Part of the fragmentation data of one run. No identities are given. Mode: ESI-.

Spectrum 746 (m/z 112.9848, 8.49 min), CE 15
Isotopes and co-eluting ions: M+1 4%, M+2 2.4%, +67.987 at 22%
106.8334:10|99.9244:100|85.6996:16

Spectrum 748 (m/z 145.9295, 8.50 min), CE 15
129.1533:91|100.1337:43|99.9228:100

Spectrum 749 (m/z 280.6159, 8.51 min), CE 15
251.9920:48|235.0716:100|204.0736:86|199.8500:55|193.1577:86|183.0143:82|183.0083:45|180.0648:69|170.0000:55|152.0690:55|145.9149:52|144.1553:52|143.8987:76|136.0498:86|119.0478:52|100.9320:61|79.9564:93

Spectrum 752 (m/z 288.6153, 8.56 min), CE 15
252.7900:100|184.0865:85|140.9830:52|99.9257:48|98.9596:52|97.1294:70|96.9631:61

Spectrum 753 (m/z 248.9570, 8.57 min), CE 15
183.0991:68|170.0094:48|136.8885:100|85.5357:90

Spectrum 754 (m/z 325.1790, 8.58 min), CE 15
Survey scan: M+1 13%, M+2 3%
325.1812:100|322.2697:21|309.1784:37|307.2177:44|303.7193:65|283.1154:24|223.9474:21|211.0406:24|197.0264:50|185.0070:31|184.0197:89|184.0088:17|183.0086:51|178.9173:21|178.9031:19|166.8661:17|138.9622:23|100.9323:19|96.9595:52|70.9207:16

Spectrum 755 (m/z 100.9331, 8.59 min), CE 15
58.3224:100|55.0216:48

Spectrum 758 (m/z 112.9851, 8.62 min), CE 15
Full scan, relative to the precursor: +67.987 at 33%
99.9276:100|97.9325:44

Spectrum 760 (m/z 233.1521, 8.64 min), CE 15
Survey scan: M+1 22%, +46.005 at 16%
168.8665:67|161.9073:100|158.8878:49|149.0456:100|70.9425:67

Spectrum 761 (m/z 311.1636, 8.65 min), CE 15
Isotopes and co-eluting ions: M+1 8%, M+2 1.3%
311.1603:60|269.2058:20|249.2188:30|239.8326:11|238.8370:10|238.1440:10|238.0545:10|197.0244:26|185.0098:48|183.0096:100|181.0309:8|168.0304:9|167.1069:20|100.9317:10|89.9397:12

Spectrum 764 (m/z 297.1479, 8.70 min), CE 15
297.1472:78|282.9820:5|271.7229:5|239.0699:6|233.8265:8|232.8255:7|218.0202:7|203.7926:7|198.0293:17|197.0235:42|194.0807:12|184.0204:10|184.0123:11|183.0126:100|177.0156:6|170.0020:13|155.9912:7|134.0680:5|133.0649:10|119.0502:6|97.9439:7|85.0289:12

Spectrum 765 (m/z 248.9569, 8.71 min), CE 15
207.0073:100|191.0560:73|167.8902:43

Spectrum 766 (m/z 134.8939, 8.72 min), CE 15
134.8929:100|100.9222:93

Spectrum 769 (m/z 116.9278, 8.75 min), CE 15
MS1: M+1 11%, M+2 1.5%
116.9286:39|116.9254:14|110.1364:29|101.9240:28|99.9257:77|98.1253:24|87.1069:100

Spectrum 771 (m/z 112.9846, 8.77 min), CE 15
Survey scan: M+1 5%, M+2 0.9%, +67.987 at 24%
103.9654:8|99.9239:100

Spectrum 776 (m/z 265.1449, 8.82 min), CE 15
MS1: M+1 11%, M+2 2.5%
265.1417:87|261.2234:31|196.8706:16|170.0009:28|157.8642:38|96.9604:100

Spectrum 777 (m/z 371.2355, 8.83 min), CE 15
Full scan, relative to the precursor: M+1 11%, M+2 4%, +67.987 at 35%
325.1758:9|317.2552:22|316.2627:11|316.2563:26|316.1954:11|315.2464:100|313.2378:20|298.2409:11|298.0920:13|297.2411:12|297.2331:14|287.0098:18|280.2209:17|222.8632:16|201.8811:11|200.8585:11|196.8651:10|176.8554:14|132.9157:17|115.9186:22

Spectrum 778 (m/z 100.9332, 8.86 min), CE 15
77.4601:41|70.0748:100|58.3949:27|56.5054:38

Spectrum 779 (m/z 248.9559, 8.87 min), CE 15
207.3050:100|177.6245:72|119.6147:52|116.9254:97

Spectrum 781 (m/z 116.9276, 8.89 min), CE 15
116.9281:38|100.1124:17|100.0118:17|99.9254:100|61.9793:18|51.0601:7

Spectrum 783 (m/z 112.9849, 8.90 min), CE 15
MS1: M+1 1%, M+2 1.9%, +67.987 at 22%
99.9253:100|97.9288:23|96.6281:39|83.9287:22

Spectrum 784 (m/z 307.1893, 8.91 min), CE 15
307.1879:100|260.9465:22|245.1902:30|243.8774:29|223.0400:58|209.0246:23|199.1681:16|197.0283:16|196.0158:20|190.8296:22|184.0115:17|183.0135:51|183.0085:33|132.9052:16|119.0501:33|96.9594:85

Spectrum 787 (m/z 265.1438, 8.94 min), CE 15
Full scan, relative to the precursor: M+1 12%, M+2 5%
265.1439:100|238.9879:2|223.8768:2|222.2157:2|214.9982:1|198.1494:2|195.0107:2|184.1786:2|175.1624:2|144.0851:1|106.8442:4|98.9542:4|96.9595:67|95.9503:2|90.9546:1|81.9509:1|79.9583:3|67.0048:2

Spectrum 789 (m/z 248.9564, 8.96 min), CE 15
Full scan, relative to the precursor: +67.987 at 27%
234.0004:71|206.1283:74|160.8917:85|142.9976:100|112.9853:56|100.9335:50

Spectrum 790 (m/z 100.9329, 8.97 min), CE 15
99.9244:100

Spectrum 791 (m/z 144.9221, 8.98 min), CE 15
100.9343:100|100.9259:36|99.9233:26

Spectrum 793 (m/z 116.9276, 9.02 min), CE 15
116.9291:13|107.8761:19|106.9715:18|102.0170:68|100.9267:43|99.9240:100|98.0402:14|97.8657:23|96.1332:18|92.9251:43|70.9598:25|67.9079:13|65.0772:25

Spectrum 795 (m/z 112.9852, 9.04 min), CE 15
99.9245:46|56.7423:100

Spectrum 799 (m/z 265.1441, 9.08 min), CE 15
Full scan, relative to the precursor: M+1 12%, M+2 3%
265.1435:100|258.0722:2|257.0443:3|219.0029:3|209.0760:2|208.0348:2|195.0567:3|185.0687:2|183.8788:2|175.2124:2|169.7911:2|159.9725:2|150.0304:3|144.0587:3|140.0568:2|139.0522:3|138.9079:2|138.0185:2|130.1060:3|117.9746:3|98.9630:2|98.9558:5|96.9597:41|85.0270:2|84.0501:4|79.9581:3|78.9148:2|51.0017:2

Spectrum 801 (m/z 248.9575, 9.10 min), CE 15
225.1112:61|206.1593:37|205.1568:100|154.9035:71

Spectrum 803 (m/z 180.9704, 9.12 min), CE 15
177.1456:48|123.2794:100|119.0468:83

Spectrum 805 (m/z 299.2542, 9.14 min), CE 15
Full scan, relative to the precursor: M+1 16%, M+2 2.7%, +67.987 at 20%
299.2543:100|293.7209:3|257.2338:4|254.2549:3|243.8562:3|239.7540:3|224.0724:2|220.8855:2|204.0938:2|199.9502:5|197.1660:4|195.0090:4|192.1704:2|185.0044:12|184.0139:20|183.9442:2|183.0103:13|171.9999:6|170.0046:2|166.2001:2|141.1271:4|136.0090:3|133.9213:2|130.9377:2|129.0616:2|120.0520:2|111.9579:2|53.9285:2

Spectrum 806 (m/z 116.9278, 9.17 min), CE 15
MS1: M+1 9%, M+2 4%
100.9234:53|99.9260:100

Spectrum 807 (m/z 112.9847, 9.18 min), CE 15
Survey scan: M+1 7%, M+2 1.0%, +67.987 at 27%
102.4728:18|99.9260:100

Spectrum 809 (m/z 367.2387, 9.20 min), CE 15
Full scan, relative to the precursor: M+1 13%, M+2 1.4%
353.1585:5|350.2726:4|322.2112:6|321.2316:6|315.8353:4|310.1597:5|300.2561:27|299.8657:9|299.2542:100|299.0507:5|298.1530:10|297.2394:7|297.2314:4|297.1508:11|287.2909:5|281.8119:10|278.0011:5|253.2500:16|251.0772:8|217.8333:8|205.1560:8|191.7762:6|188.8631:5|184.0134:9|183.0124:5

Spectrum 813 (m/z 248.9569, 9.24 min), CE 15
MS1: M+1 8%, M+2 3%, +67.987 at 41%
234.9374:56|207.0233:76|160.2535:100|142.8937:53|105.6197:61|59.2832:73

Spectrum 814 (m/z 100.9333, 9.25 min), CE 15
100.9327:100

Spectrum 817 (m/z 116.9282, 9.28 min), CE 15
99.9223:100|86.0413:66|72.0830:69|63.9179:60|63.0754:47

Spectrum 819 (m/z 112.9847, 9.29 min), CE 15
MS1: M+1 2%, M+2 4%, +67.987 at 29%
99.9262:100|58.2375:95

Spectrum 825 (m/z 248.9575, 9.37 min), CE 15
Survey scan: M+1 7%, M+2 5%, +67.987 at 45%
176.2183:96|91.9218:96|72.1165:100

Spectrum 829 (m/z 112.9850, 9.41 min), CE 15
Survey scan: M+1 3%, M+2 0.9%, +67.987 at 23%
106.1086:32|105.0407:45|102.9869:79|99.9244:94|97.9295:100|97.0814:32|86.8820:94|84.1042:45|80.9160:36|79.0768:43|72.0655:81|67.0102:79|55.8999:30|52.0387:47

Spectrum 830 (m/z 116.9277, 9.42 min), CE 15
109.8870:11|100.9249:24|99.9252:100|99.5969:11

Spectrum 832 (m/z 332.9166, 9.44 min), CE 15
291.1736:100|270.9772:36|266.0431:30|265.1456:25|243.8159:38|233.0778:36|225.8659:29|211.0315:50|206.8936:41|160.0368:43|144.9420:39|136.8960:89|117.9271:43

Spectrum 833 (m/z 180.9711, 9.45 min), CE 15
119.0527:100

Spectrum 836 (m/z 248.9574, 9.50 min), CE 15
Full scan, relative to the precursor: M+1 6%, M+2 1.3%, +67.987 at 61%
183.8472:94|173.8642:89|100.3014:100|66.4342:89|53.8611:83

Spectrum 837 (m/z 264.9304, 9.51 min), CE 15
255.1934:61|226.9253:31|198.1126:51|197.8561:43|185.0479:33|180.9643:37|164.0354:31|154.8925:47|140.9377:45|128.1188:45|125.9288:65|96.9594:100

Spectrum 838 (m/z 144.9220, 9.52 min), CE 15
142.9249:100|99.9240:54

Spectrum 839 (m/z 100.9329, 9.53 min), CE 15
100.9319:31|83.9313:100

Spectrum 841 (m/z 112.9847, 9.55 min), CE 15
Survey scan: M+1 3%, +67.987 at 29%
111.0368:39|99.9247:100|97.9299:45|91.0798:40|86.9757:52|80.9931:31|80.9843:37|80.0512:35|73.9530:42|71.0087:30|66.9218:29|62.8880:27|54.9447:45|54.9077:44

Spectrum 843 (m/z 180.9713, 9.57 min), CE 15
137.0385:100|90.0085:73|79.9572:71|60.9717:79

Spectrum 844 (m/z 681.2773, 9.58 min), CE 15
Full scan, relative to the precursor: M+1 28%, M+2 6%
681.2767:23|653.2884:23|626.7236:23|451.1067:33|402.8848:32|396.2401:39|377.7771:30|365.1292:38|362.7886:24|345.0812:35|344.8053:40|330.9057:27|296.0067:35|280.9062:23|280.0710:35|240.9213:22|238.9308:26|220.8457:27|208.8199:30|207.8921:32|206.9002:32|180.9762:32|179.2014:22|176.8555:29|148.9168:54|138.0476:22|112.9842:100|97.0659:44

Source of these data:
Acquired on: Waters SYNAPT G2-S
